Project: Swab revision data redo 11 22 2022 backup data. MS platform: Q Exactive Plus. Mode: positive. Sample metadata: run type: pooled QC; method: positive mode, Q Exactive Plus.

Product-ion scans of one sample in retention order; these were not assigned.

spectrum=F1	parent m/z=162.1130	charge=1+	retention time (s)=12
* 55.9352/3
* 56.9430/21
* 57.9434/17
* 61.0404/12
* 62.0374/3
* 62.0437/3
* 71.9536/2
* 72.9377/38
* 73.9382/33
* 77.9472/2
* 89.9642/7
* 90.9482/10
* 90.9648/6
* 91.9486/7
* 104.0498/2
* 105.0339/65
* 105.9590/2
* 106.0657/2
* 114.9592/2
* 115.9433/4
* 115.9598/4
* 116.0497/6
* 116.9439/6
* 116.9748/9
* 117.9761/15
* 120.0447/1
* 131.9556/1
* 132.9696/49
* 133.9707/100
* 134.0601/8
* 134.9549/2
* 139.0296/2
* 144.0444/8
* 149.9646/2
* 150.9806/4
* 151.9807/12

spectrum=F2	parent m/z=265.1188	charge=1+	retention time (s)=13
* 55.9351/3
* 56.9429/2
* 72.9377/17
* 81.0706/2
* 84.0450/2
* 84.9600/2
* 89.9641/34
* 90.9483/6
* 90.9645/3
* 113.9639/2
* 114.9592/8
* 116.9746/3
* 117.9590/2
* 130.0500/2
* 131.9762/2
* 131.9852/9
* 132.9696/100
* 149.9963/7
* 150.9801/15
* 162.8774/2
* 174.9913/14
* 175.9759/2
* 179.8800/4
* 180.8881/15
* 190.8723/8
* 193.0021/10
* 197.8907/13
* 204.9531/6
* 208.8831/68
* 215.9012/3
* 218.8682/4
* 222.9647/2
* 226.8935/34
* 236.8778/47
* 246.8608/10
* 254.8882/21

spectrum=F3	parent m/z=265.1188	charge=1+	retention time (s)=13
* 72.9376/10
* 81.0706/2
* 84.0447/2
* 84.9601/4
* 89.9641/26
* 90.9479/2
* 91.0545/2
* 95.0855/2
* 98.9870/4
* 107.0858/2
* 114.9593/7
* 115.9435/2
* 130.0498/2
* 131.9856/11
* 132.9695/100
* 144.9916/6
* 149.0813/2
* 149.9958/8
* 150.9803/18
* 157.9646/2
* 163.0023/4
* 174.9912/22
* 175.9750/2
* 179.8800/2
* 180.8888/2
* 190.8726/2
* 193.0022/11
* 197.8903/2
* 204.9543/7
* 204.9720/2
* 205.0236/2
* 208.8829/11
* 222.9653/4
* 226.8929/6
* 236.8771/2
* 237.0049/2

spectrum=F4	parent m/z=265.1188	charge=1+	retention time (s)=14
* 56.9655/5
* 67.0549/3
* 72.0815/2
* 72.9377/10
* 84.9602/64
* 85.9114/2
* 89.9642/25
* 98.9759/10
* 98.9870/40
* 101.9868/5
* 102.9707/3
* 114.9591/8
* 116.9975/15
* 122.0712/14
* 127.8885/2
* 131.9855/7
* 132.9697/100
* 135.0077/4
* 144.0477/6
* 144.9921/60
* 149.9959/7
* 150.9801/14
* 158.9970/3
* 163.0027/42
* 174.9916/15
* 193.0021/10
* 204.9541/6
* 205.0065/4
* 205.0234/16
* 213.2051/2
* 222.9315/5
* 222.9650/3

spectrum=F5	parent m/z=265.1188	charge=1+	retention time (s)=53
* 59.9452/4
* 69.0706/5
* 72.9375/6
* 79.0545/4
* 81.0704/5
* 84.9604/23
* 89.9643/25
* 98.9868/10
* 114.9589/11
* 116.9976/8
* 129.0648/4
* 130.0495/5
* 131.9857/9
* 132.9695/100
* 144.9920/14
* 149.9965/5
* 150.9798/16
* 163.0025/14
* 173.8479/4
* 174.9918/18
* 175.9749/3
* 193.0022/13
* 200.7659/4
* 204.9544/5
* 205.0249/8
* 226.0260/4

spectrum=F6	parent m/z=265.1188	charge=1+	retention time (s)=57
* 72.9377/7
* 84.9602/15
* 89.9640/18
* 93.0702/4
* 98.9870/8
* 116.9976/4
* 131.9857/12
* 132.9696/100
* 139.0290/4
* 144.9919/17
* 149.0968/3
* 149.9960/5
* 150.9799/18
* 163.0021/18
* 174.9912/18
* 193.0025/15
* 204.9534/8
* 205.0246/13

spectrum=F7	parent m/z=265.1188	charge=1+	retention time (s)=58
* 59.0500/5
* 72.9375/9
* 81.0703/6
* 84.9602/16
* 89.9641/23
* 95.0859/4
* 97.0650/4
* 98.9870/12
* 116.9979/6
* 131.9855/8
* 132.9695/100
* 139.0285/4
* 144.9919/24
* 149.9958/9
* 150.9801/23
* 163.0023/23
* 174.9915/17
* 177.9765/5
* 193.0026/15
* 205.0244/14

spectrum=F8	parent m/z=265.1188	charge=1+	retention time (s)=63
* 50.9456/5
* 72.9377/8
* 84.9601/23
* 89.9146/5
* 89.9641/31
* 97.8764/4
* 98.9870/12
* 114.9592/11
* 125.0959/4
* 130.0397/4
* 130.0503/8
* 131.9852/8
* 132.9695/100
* 137.0051/4
* 144.9916/23
* 149.9956/5
* 150.9800/18
* 163.0025/18
* 174.9914/17
* 193.0022/19
* 204.9543/8
* 205.0248/11

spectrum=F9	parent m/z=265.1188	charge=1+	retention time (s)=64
* 72.9378/10
* 76.9017/5
* 81.0699/5
* 84.9602/27
* 89.9641/24
* 90.9477/5
* 98.9868/12
* 114.9585/8
* 116.9970/6
* 131.9855/12
* 132.9696/100
* 144.9918/16
* 149.9960/9
* 150.9802/16
* 162.1402/5
* 163.0024/24
* 174.9913/16
* 193.0023/18
* 204.9542/10
* 205.0242/14

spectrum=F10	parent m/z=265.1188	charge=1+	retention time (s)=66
* 61.0405/5
* 66.9152/5
* 72.9378/9
* 84.9602/23
* 89.9641/15
* 91.0551/7
* 93.0697/4
* 94.9171/4
* 95.0858/4
* 98.9866/10
* 114.9588/8
* 116.8726/4
* 116.9966/5
* 130.0502/4
* 131.9853/10
* 132.9696/100
* 144.9923/21
* 145.1004/5
* 149.9958/8
* 150.9800/20
* 163.0027/24
* 174.9911/18
* 193.0021/15
* 204.9541/11
* 205.0240/9
* 222.9644/9
* 247.1693/5

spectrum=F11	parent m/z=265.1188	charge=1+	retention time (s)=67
* 66.8972/4
* 72.9377/10
* 72.9659/4
* 81.0706/5
* 84.9601/18
* 89.9639/23
* 91.0547/5
* 95.0859/4
* 98.9870/6
* 114.9598/6
* 116.9964/4
* 130.0505/5
* 131.9859/7
* 132.9695/100
* 144.9920/17
* 149.9960/8
* 150.9800/17
* 163.0028/18
* 174.9916/13
* 193.0020/19
* 204.7833/4
* 204.9532/6
* 205.0247/7
* 247.1706/5

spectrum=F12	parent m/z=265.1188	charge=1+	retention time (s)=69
* 53.9161/4
* 61.0647/4
* 72.9377/8
* 74.9181/4
* 81.0702/4
* 84.9603/16
* 89.9641/21
* 91.0547/4
* 98.9870/7
* 116.9977/4
* 130.0499/5
* 131.9859/10
* 132.9696/100
* 144.9921/16
* 149.9962/8
* 150.9794/19
* 163.0031/19
* 174.9914/19
* 193.0021/15
* 204.9541/8
* 205.0241/7
* 222.9644/5
* 235.2306/4
* 247.1684/5

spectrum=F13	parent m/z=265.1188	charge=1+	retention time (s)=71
* 72.9376/9
* 73.9247/4
* 84.0449/9
* 84.9603/25
* 89.9642/27
* 98.9867/14
* 131.9850/14
* 132.9694/100
* 135.1431/5
* 144.9921/28
* 149.9958/7
* 150.9798/22
* 163.0027/20
* 174.9916/15
* 193.0026/24
* 204.9535/8
* 205.0249/10

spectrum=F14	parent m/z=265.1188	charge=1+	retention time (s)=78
* 72.9377/6
* 75.0672/4
* 84.9604/17
* 89.9641/21
* 98.9867/10
* 114.9589/4
* 130.0501/5
* 131.9857/10
* 132.9695/100
* 135.0801/4
* 144.9921/16
* 149.9960/5
* 150.9801/14
* 155.9831/5
* 163.0026/17
* 174.9917/14
* 175.9750/4
* 193.0018/13
* 204.9548/4
* 205.0257/5

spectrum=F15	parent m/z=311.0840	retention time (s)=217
* 52.0237/37
* 81.0705/100
* 93.0700/79
* 95.0857/38
* 191.0683/43
* 224.1625/37
* 226.0845/40
* 234.1508/39
* 291.1912/49

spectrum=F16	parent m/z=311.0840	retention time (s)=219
* 78.9105/71
* 81.0703/100
* 93.0698/84
* 95.0495/62
* 223.8723/70

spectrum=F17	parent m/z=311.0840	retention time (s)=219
* 67.0549/100
* 91.0548/80
* 291.1080/76

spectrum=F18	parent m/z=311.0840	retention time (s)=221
* 69.0342/70
* 81.0702/100
* 93.0704/71
* 95.0856/96
* 109.1014/72
* 173.0378/74
* 238.8546/84

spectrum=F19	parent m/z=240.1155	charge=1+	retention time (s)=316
* 57.0705/100
* 69.0705/26
* 71.0860/66
* 84.0812/44
* 95.0859/50
* 109.1014/38
* 153.1216/27

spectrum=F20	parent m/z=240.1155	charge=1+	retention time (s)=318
* 57.0707/100
* 71.0862/65
* 81.0705/29
* 85.1016/32
* 95.0856/46
* 109.0201/26
* 222.1479/29

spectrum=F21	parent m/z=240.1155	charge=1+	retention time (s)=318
* 57.0707/100
* 69.0709/48
* 71.0863/56
* 83.0862/50
* 109.1014/45
* 121.0652/69

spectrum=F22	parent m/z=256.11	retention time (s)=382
* 60.0815/100
* 200.0786/35
* 200.8549/25

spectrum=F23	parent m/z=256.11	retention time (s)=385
* 57.0705/37
* 60.0815/100
* 85.1015/9

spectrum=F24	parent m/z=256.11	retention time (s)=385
* 57.0706/26
* 60.0815/100
* 245.2693/11
* 256.1098/18

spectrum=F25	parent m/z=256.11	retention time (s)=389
* 51.9332/29
* 57.0706/43
* 60.0816/100
* 69.0704/36
* 70.0182/30
* 82.1172/34
* 159.8299/41
* 256.1081/58

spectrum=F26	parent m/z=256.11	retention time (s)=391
* 60.0815/100
* 67.0547/35
* 200.0793/51
* 238.0593/39
* 238.1812/38

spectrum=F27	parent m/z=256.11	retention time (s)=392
* 57.0705/62
* 60.0815/100
* 66.8990/48
* 90.9453/34
* 172.8181/34

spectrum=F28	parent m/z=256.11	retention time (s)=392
* 57.0706/51
* 60.0814/100
* 66.9044/41
* 69.0711/42
* 137.0234/43
* 173.2025/43
* 200.0780/69
* 252.2087/48

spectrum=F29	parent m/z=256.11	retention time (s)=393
* 55.0617/48
* 60.0816/100
* 85.9256/56
* 96.9219/67
* 208.0570/61

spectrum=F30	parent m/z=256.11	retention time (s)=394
* 57.0706/43
* 60.0815/100
* 95.0861/49
* 200.0797/40
* 245.2566/36

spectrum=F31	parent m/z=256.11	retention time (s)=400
* 50.9788/50
* 60.0816/76
* 114.1115/48
* 138.8647/60
* 173.1354/57
* 200.0791/100

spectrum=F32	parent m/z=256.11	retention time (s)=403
* 57.0704/56
* 60.0816/100
* 66.8809/50
* 70.9555/50
* 88.0245/60
* 134.8931/50
* 152.1227/58
* 159.8026/53
* 200.0782/58
* 256.1074/78

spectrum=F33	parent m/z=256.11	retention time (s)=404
* 57.0707/84
* 84.0809/64
* 95.0854/86
* 185.1361/63
* 200.0788/100
* 256.1108/90

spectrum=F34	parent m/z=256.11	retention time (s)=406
* 57.0706/91
* 200.0778/100
* 229.9317/54

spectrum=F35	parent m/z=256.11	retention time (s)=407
* 55.0551/45
* 55.8953/36
* 133.8525/44
* 200.0778/100

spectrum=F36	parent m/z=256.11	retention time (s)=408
* 86.1106/85
* 150.0909/95
* 191.1736/100

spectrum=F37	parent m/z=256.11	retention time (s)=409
* 54.9684/69
* 56.9603/79
* 57.0706/97
* 69.0709/100
* 200.0782/86

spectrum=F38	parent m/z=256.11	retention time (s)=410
* 81.0698/65
* 200.0785/100
* 211.1420/75

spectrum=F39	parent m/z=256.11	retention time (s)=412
* 57.0705/100

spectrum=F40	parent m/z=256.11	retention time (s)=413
* 57.0706/100
* 69.0706/69
* 81.0700/51
* 83.9691/65
* 137.0236/67
* 256.1088/71
